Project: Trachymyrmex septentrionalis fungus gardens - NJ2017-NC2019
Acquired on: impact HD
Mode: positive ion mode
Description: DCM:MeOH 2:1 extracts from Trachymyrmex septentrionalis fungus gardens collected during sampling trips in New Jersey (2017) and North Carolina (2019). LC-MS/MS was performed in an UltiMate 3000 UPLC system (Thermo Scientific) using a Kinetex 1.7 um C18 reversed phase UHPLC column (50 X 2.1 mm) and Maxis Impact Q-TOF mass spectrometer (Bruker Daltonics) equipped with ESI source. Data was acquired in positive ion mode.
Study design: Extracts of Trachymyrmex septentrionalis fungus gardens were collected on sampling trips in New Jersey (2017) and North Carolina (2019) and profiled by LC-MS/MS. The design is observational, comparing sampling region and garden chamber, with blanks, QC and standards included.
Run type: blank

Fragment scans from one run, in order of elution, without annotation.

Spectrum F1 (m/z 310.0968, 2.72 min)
* {"mz": 182.040, "int": 10.6}
* {"mz": 210.038, "int": 30.6}
* {"mz": 210.074, "int": 22.1}
* {"mz": 211.042, "int": 3.2}
* {"mz": 211.078, "int": 3.2}
* {"mz": 238.071, "int": 100.0}
* {"mz": 239.074, "int": 14.0}
* {"mz": 282.064, "int": 48.0}
* {"mz": 283.067, "int": 6.2}
* {"mz": 310.097, "int": 41.7}

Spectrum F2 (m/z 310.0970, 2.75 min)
* {"mz": 182.040, "int": 11.3}
* {"mz": 210.038, "int": 31.6}
* {"mz": 210.074, "int": 22.6}
* {"mz": 211.041, "int": 4.7}
* {"mz": 238.071, "int": 100.0}
* {"mz": 239.075, "int": 13.2}
* {"mz": 282.064, "int": 61.4}
* {"mz": 283.068, "int": 7.4}
* {"mz": 310.096, "int": 46.9}

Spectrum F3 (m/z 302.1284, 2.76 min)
* {"mz": 182.043, "int": 7.0}
* {"mz": 210.036, "int": 9.3}
* {"mz": 210.073, "int": 12.4}
* {"mz": 211.078, "int": 5.8}
* {"mz": 238.071, "int": 100.0}
* {"mz": 239.075, "int": 17.8}
* {"mz": 245.136, "int": 3.1}
* {"mz": 270.100, "int": 25.2}
* {"mz": 271.103, "int": 6.3}

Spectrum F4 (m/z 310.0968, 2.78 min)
* {"mz": 182.041, "int": 12.8}
* {"mz": 210.038, "int": 31.9}
* {"mz": 210.074, "int": 23.4}
* {"mz": 211.042, "int": 5.6}
* {"mz": 238.071, "int": 100.0}
* {"mz": 239.075, "int": 15.7}
* {"mz": 282.064, "int": 64.0}
* {"mz": 283.068, "int": 7.4}
* {"mz": 310.097, "int": 49.4}

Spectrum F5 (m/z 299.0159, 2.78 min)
* {"mz": 65.005, "int": 9.8}
* {"mz": 93.004, "int": 47.2}
* {"mz": 108.016, "int": 30.4}
* {"mz": 114.996, "int": 5.8}
* {"mz": 116.002, "int": 28.2}
* {"mz": 120.018, "int": 82.6}
* {"mz": 121.024, "int": 9.3}
* {"mz": 136.015, "int": 36.5}
* {"mz": 138.029, "int": 10.9}
* {"mz": 143.069, "int": 7.4}
* {"mz": 148.028, "int": 55.1}
* {"mz": 183.987, "int": 100.0}
* {"mz": 210.040, "int": 15.7}
* {"mz": 210.074, "int": 19.3}
* {"mz": 236.056, "int": 9.3}
* {"mz": 237.057, "int": 19.5}
* {"mz": 238.071, "int": 72.6}
* {"mz": 269.049, "int": 8.8}
* {"mz": 270.098, "int": 16.0}
* {"mz": 296.082, "int": 10.0}
* {"mz": 297.083, "int": 46.5}
* {"mz": 299.012, "int": 7.9}

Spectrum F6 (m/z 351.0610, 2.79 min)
* {"mz": 173.074, "int": 33.7}
* {"mz": 187.077, "int": 3.6}
* {"mz": 205.067, "int": 100.0}
* {"mz": 206.070, "int": 13.0}
* {"mz": 228.111, "int": 5.5}
* {"mz": 287.100, "int": 3.7}
* {"mz": 351.060, "int": 28.3}

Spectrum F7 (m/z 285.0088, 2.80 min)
* {"mz": 65.005, "int": 3.4}
* {"mz": 92.020, "int": 49.5}
* {"mz": 93.024, "int": 3.6}
* {"mz": 108.017, "int": 100.0}
* {"mz": 109.020, "int": 5.0}
* {"mz": 110.033, "int": 5.2}
* {"mz": 129.992, "int": 11.6}
* {"mz": 131.989, "int": 4.6}
* {"mz": 155.989, "int": 88.1}
* {"mz": 156.993, "int": 4.0}

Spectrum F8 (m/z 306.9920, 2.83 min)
* {"mz": 108.016, "int": 4.1}
* {"mz": 182.041, "int": 12.4}
* {"mz": 210.038, "int": 32.6}
* {"mz": 210.074, "int": 24.4}
* {"mz": 236.056, "int": 4.2}
* {"mz": 238.071, "int": 100.0}
* {"mz": 239.073, "int": 3.3}
* {"mz": 282.064, "int": 63.2}

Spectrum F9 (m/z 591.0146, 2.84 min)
* {"mz": 155.989, "int": 10.1}
* {"mz": 285.009, "int": 6.3}
* {"mz": 306.992, "int": 100.0}
* {"mz": 307.994, "int": 12.1}
* {"mz": 308.989, "int": 33.5}
* {"mz": 325.003, "int": 5.0}
* {"mz": 358.982, "int": 3.7}
* {"mz": 376.991, "int": 5.8}

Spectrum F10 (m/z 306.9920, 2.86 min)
* {"mz": 108.018, "int": 3.8}
* {"mz": 182.040, "int": 15.7}
* {"mz": 210.038, "int": 27.4}
* {"mz": 210.074, "int": 21.9}
* {"mz": 238.071, "int": 100.0}
* {"mz": 239.074, "int": 8.8}
* {"mz": 282.064, "int": 57.1}

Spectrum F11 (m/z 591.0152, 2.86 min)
* {"mz": 155.989, "int": 9.0}
* {"mz": 285.009, "int": 6.8}
* {"mz": 306.992, "int": 100.0}
* {"mz": 307.994, "int": 11.6}
* {"mz": 308.989, "int": 30.5}
* {"mz": 325.003, "int": 4.0}
* {"mz": 358.981, "int": 3.5}
* {"mz": 376.992, "int": 4.4}

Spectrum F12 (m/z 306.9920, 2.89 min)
* {"mz": 182.041, "int": 13.5}
* {"mz": 210.037, "int": 36.3}
* {"mz": 210.074, "int": 20.4}
* {"mz": 238.071, "int": 100.0}
* {"mz": 239.074, "int": 3.9}
* {"mz": 282.063, "int": 57.1}
* {"mz": 283.068, "int": 3.1}

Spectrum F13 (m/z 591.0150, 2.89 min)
* {"mz": 108.016, "int": 5.4}
* {"mz": 155.990, "int": 22.9}
* {"mz": 285.008, "int": 11.1}
* {"mz": 306.991, "int": 100.0}
* {"mz": 307.994, "int": 13.6}
* {"mz": 308.989, "int": 33.8}
* {"mz": 309.995, "int": 3.2}
* {"mz": 322.956, "int": 5.5}
* {"mz": 325.004, "int": 6.1}
* {"mz": 358.981, "int": 5.7}
* {"mz": 376.993, "int": 18.8}
* {"mz": 378.991, "int": 6.9}

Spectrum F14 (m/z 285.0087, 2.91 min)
* {"mz": 65.005, "int": 4.5}
* {"mz": 92.020, "int": 56.2}
* {"mz": 93.023, "int": 4.2}
* {"mz": 108.017, "int": 100.0}
* {"mz": 109.020, "int": 4.7}
* {"mz": 110.033, "int": 8.2}
* {"mz": 129.992, "int": 10.3}
* {"mz": 155.990, "int": 75.0}
* {"mz": 156.991, "int": 3.3}

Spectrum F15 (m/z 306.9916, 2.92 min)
* {"mz": 182.040, "int": 11.8}
* {"mz": 210.038, "int": 22.2}
* {"mz": 210.075, "int": 19.7}
* {"mz": 238.071, "int": 100.0}
* {"mz": 239.076, "int": 7.6}
* {"mz": 282.064, "int": 46.0}

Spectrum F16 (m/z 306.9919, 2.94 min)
* {"mz": 182.040, "int": 10.4}
* {"mz": 210.038, "int": 32.7}
* {"mz": 210.075, "int": 14.8}
* {"mz": 238.071, "int": 100.0}
* {"mz": 239.076, "int": 4.2}
* {"mz": 282.063, "int": 52.4}

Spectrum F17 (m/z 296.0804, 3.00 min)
* {"mz": 91.023, "int": 2.5}
* {"mz": 168.058, "int": 5.5}
* {"mz": 180.061, "int": 3.1}
* {"mz": 200.053, "int": 5.5}
* {"mz": 208.022, "int": 3.1}
* {"mz": 226.032, "int": 2.4}
* {"mz": 236.055, "int": 28.8}
* {"mz": 237.058, "int": 7.3}
* {"mz": 240.051, "int": 5.1}
* {"mz": 254.065, "int": 2.6}
* {"mz": 255.071, "int": 2.3}
* {"mz": 268.046, "int": 12.1}
* {"mz": 268.082, "int": 7.3}
* {"mz": 296.080, "int": 100.0}

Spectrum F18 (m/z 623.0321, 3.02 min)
* {"mz": 125.967, "int": 3.5}
* {"mz": 289.931, "int": 4.8}
* {"mz": 331.945, "int": 9.2}
* {"mz": 351.953, "int": 7.7}
* {"mz": 393.963, "int": 19.4}
* {"mz": 395.959, "int": 4.1}
* {"mz": 413.970, "int": 11.7}
* {"mz": 415.966, "int": 9.7}
* {"mz": 455.983, "int": 14.9}
* {"mz": 457.979, "int": 4.5}
* {"mz": 475.990, "int": 17.7}
* {"mz": 477.985, "int": 32.9}
* {"mz": 540.004, "int": 80.2}
* {"mz": 541.006, "int": 7.6}
* {"mz": 558.016, "int": 27.5}
* {"mz": 623.032, "int": 100.0}

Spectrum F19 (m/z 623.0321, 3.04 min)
* {"mz": 269.925, "int": 4.9}
* {"mz": 287.936, "int": 4.7}
* {"mz": 289.931, "int": 7.5}
* {"mz": 290.917, "int": 4.5}
* {"mz": 291.927, "int": 4.9}
* {"mz": 329.949, "int": 5.5}
* {"mz": 331.945, "int": 12.5}
* {"mz": 351.952, "int": 9.0}
* {"mz": 353.946, "int": 4.3}
* {"mz": 373.958, "int": 5.1}
* {"mz": 393.964, "int": 21.9}
* {"mz": 413.971, "int": 14.7}
* {"mz": 415.968, "int": 16.0}
* {"mz": 455.983, "int": 19.1}
* {"mz": 457.980, "int": 6.2}
* {"mz": 475.990, "int": 23.8}
* {"mz": 477.985, "int": 35.2}
* {"mz": 478.984, "int": 4.2}
* {"mz": 540.004, "int": 97.8}
* {"mz": 541.008, "int": 11.1}
* {"mz": 558.016, "int": 31.5}
* {"mz": 623.032, "int": 100.0}

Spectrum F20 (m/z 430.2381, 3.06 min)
* {"mz": 99.016, "int": 8.5}
* {"mz": 102.064, "int": 6.2}
* {"mz": 115.012, "int": 12.4}
* {"mz": 123.091, "int": 19.5}
* {"mz": 159.043, "int": 37.5}
* {"mz": 176.074, "int": 4.7}
* {"mz": 216.107, "int": 100.0}
* {"mz": 217.109, "int": 14.7}
* {"mz": 242.125, "int": 5.6}
* {"mz": 430.236, "int": 6.5}

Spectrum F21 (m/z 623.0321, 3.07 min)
* {"mz": 125.966, "int": 4.3}
* {"mz": 287.935, "int": 4.7}
* {"mz": 289.932, "int": 6.3}
* {"mz": 291.929, "int": 4.3}
* {"mz": 311.936, "int": 4.5}
* {"mz": 331.945, "int": 11.7}
* {"mz": 333.941, "int": 4.0}
* {"mz": 351.951, "int": 9.4}
* {"mz": 373.956, "int": 5.3}
* {"mz": 393.964, "int": 22.3}
* {"mz": 395.961, "int": 4.0}
* {"mz": 413.971, "int": 14.5}
* {"mz": 415.966, "int": 13.6}
* {"mz": 455.983, "int": 20.3}
* {"mz": 457.980, "int": 5.3}
* {"mz": 475.990, "int": 21.4}
* {"mz": 477.985, "int": 33.9}
* {"mz": 478.984, "int": 3.9}
* {"mz": 540.004, "int": 88.3}
* {"mz": 541.008, "int": 10.6}
* {"mz": 558.015, "int": 32.4}
* {"mz": 623.031, "int": 100.0}

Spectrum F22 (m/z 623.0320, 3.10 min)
* {"mz": 125.966, "int": 3.8}
* {"mz": 287.936, "int": 4.1}
* {"mz": 289.931, "int": 5.2}
* {"mz": 290.915, "int": 3.9}
* {"mz": 331.945, "int": 12.0}
* {"mz": 333.940, "int": 3.6}
* {"mz": 351.951, "int": 8.3}
* {"mz": 353.947, "int": 5.0}
* {"mz": 373.957, "int": 4.4}
* {"mz": 393.964, "int": 24.1}
* {"mz": 395.959, "int": 4.0}
* {"mz": 413.971, "int": 15.3}
* {"mz": 415.967, "int": 13.1}
* {"mz": 455.984, "int": 18.6}
* {"mz": 457.978, "int": 6.5}
* {"mz": 475.991, "int": 20.9}
* {"mz": 477.986, "int": 36.5}
* {"mz": 478.984, "int": 4.5}
* {"mz": 540.004, "int": 93.6}
* {"mz": 541.007, "int": 8.1}
* {"mz": 558.016, "int": 28.2}
* {"mz": 623.031, "int": 100.0}

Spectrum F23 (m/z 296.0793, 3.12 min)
* {"mz": 133.040, "int": 3.4}
* {"mz": 236.056, "int": 27.6}
* {"mz": 237.062, "int": 5.0}
* {"mz": 268.049, "int": 14.7}
* {"mz": 268.085, "int": 7.0}
* {"mz": 296.080, "int": 100.0}

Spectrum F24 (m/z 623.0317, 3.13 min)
* {"mz": 269.924, "int": 4.3}
* {"mz": 289.931, "int": 7.2}
* {"mz": 290.915, "int": 4.4}
* {"mz": 291.928, "int": 4.6}
* {"mz": 311.936, "int": 4.1}
* {"mz": 329.949, "int": 4.2}
* {"mz": 331.944, "int": 11.8}
* {"mz": 351.953, "int": 9.3}
* {"mz": 353.946, "int": 4.7}
* {"mz": 373.956, "int": 4.0}
* {"mz": 393.964, "int": 21.9}
* {"mz": 413.971, "int": 14.9}
* {"mz": 415.966, "int": 14.3}
* {"mz": 455.982, "int": 19.5}
* {"mz": 457.980, "int": 7.2}
* {"mz": 475.991, "int": 22.3}
* {"mz": 477.986, "int": 38.0}
* {"mz": 478.982, "int": 4.6}
* {"mz": 540.005, "int": 96.0}
* {"mz": 541.007, "int": 10.0}
* {"mz": 558.015, "int": 30.9}
* {"mz": 623.031, "int": 100.0}

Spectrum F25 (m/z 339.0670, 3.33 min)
* {"mz": 93.004, "int": 8.0}
* {"mz": 108.017, "int": 7.4}
* {"mz": 120.017, "int": 23.5}
* {"mz": 125.032, "int": 9.3}
* {"mz": 126.042, "int": 6.4}
* {"mz": 136.014, "int": 15.0}
* {"mz": 141.031, "int": 7.1}
* {"mz": 148.025, "int": 9.0}
* {"mz": 154.039, "int": 100.0}
* {"mz": 155.046, "int": 77.8}
* {"mz": 156.054, "int": 65.4}
* {"mz": 157.027, "int": 17.7}
* {"mz": 157.060, "int": 10.6}
* {"mz": 173.038, "int": 7.9}
* {"mz": 176.049, "int": 11.8}
* {"mz": 183.988, "int": 22.2}
* {"mz": 198.000, "int": 13.7}
* {"mz": 201.034, "int": 19.9}
* {"mz": 218.005, "int": 8.7}
* {"mz": 256.251, "int": 5.9}
* {"mz": 273.084, "int": 18.0}
* {"mz": 339.067, "int": 56.0}

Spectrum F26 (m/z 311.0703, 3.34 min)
* {"mz": 92.020, "int": 12.4}
* {"mz": 108.017, "int": 34.3}
* {"mz": 127.025, "int": 3.4}
* {"mz": 141.030, "int": 4.5}
* {"mz": 154.039, "int": 9.6}
* {"mz": 155.047, "int": 6.4}
* {"mz": 155.989, "int": 39.5}
* {"mz": 156.055, "int": 100.0}
* {"mz": 157.058, "int": 6.5}
* {"mz": 173.038, "int": 8.1}
* {"mz": 218.007, "int": 9.4}
* {"mz": 230.064, "int": 4.8}
* {"mz": 245.088, "int": 13.0}
* {"mz": 311.070, "int": 20.2}

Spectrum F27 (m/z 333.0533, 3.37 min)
* {"mz": 92.020, "int": 4.0}
* {"mz": 108.017, "int": 9.0}
* {"mz": 109.020, "int": 2.2}
* {"mz": 155.991, "int": 3.6}
* {"mz": 156.055, "int": 6.9}
* {"mz": 157.984, "int": 1.8}
* {"mz": 173.039, "int": 2.2}
* {"mz": 177.033, "int": 4.4}
* {"mz": 212.019, "int": 2.0}
* {"mz": 230.027, "int": 1.6}
* {"mz": 270.030, "int": 2.1}
* {"mz": 311.065, "int": 3.5}
* {"mz": 333.053, "int": 100.0}

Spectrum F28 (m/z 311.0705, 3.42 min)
* {"mz": 92.020, "int": 15.7}
* {"mz": 108.017, "int": 41.9}
* {"mz": 127.025, "int": 4.5}
* {"mz": 141.030, "int": 4.4}
* {"mz": 154.039, "int": 11.8}
* {"mz": 155.047, "int": 6.8}
* {"mz": 155.989, "int": 36.8}
* {"mz": 156.055, "int": 100.0}
* {"mz": 157.058, "int": 5.7}
* {"mz": 173.038, "int": 10.0}
* {"mz": 218.006, "int": 8.3}
* {"mz": 230.064, "int": 5.4}
* {"mz": 238.070, "int": 5.1}
* {"mz": 245.089, "int": 10.4}
* {"mz": 311.069, "int": 15.2}

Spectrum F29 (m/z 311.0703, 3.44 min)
* {"mz": 92.020, "int": 16.0}
* {"mz": 108.017, "int": 43.9}
* {"mz": 127.025, "int": 3.9}
* {"mz": 141.031, "int": 4.7}
* {"mz": 154.039, "int": 12.9}
* {"mz": 155.046, "int": 5.5}
* {"mz": 155.989, "int": 32.7}
* {"mz": 156.055, "int": 100.0}
* {"mz": 157.028, "int": 4.1}
* {"mz": 157.059, "int": 4.6}
* {"mz": 173.038, "int": 8.0}
* {"mz": 210.039, "int": 6.7}
* {"mz": 218.007, "int": 7.9}
* {"mz": 230.064, "int": 4.3}
* {"mz": 238.072, "int": 20.2}
* {"mz": 239.074, "int": 3.5}
* {"mz": 245.088, "int": 9.1}
* {"mz": 282.063, "int": 7.3}
* {"mz": 311.069, "int": 15.4}

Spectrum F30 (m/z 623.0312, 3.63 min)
* {"mz": 269.925, "int": 4.5}
* {"mz": 287.935, "int": 4.7}
* {"mz": 289.930, "int": 7.1}
* {"mz": 290.916, "int": 5.2}
* {"mz": 291.927, "int": 4.6}
* {"mz": 331.945, "int": 10.5}
* {"mz": 351.952, "int": 7.4}
* {"mz": 353.946, "int": 3.9}
* {"mz": 373.957, "int": 4.0}
* {"mz": 393.964, "int": 24.2}
* {"mz": 395.961, "int": 4.5}
* {"mz": 413.971, "int": 12.7}
* {"mz": 415.967, "int": 13.5}
* {"mz": 455.984, "int": 18.8}
* {"mz": 457.980, "int": 5.1}
* {"mz": 475.990, "int": 23.9}
* {"mz": 477.985, "int": 36.1}
* {"mz": 540.004, "int": 98.7}
* {"mz": 541.007, "int": 10.0}
* {"mz": 558.016, "int": 30.3}
* {"mz": 559.017, "int": 3.8}
* {"mz": 623.032, "int": 100.0}
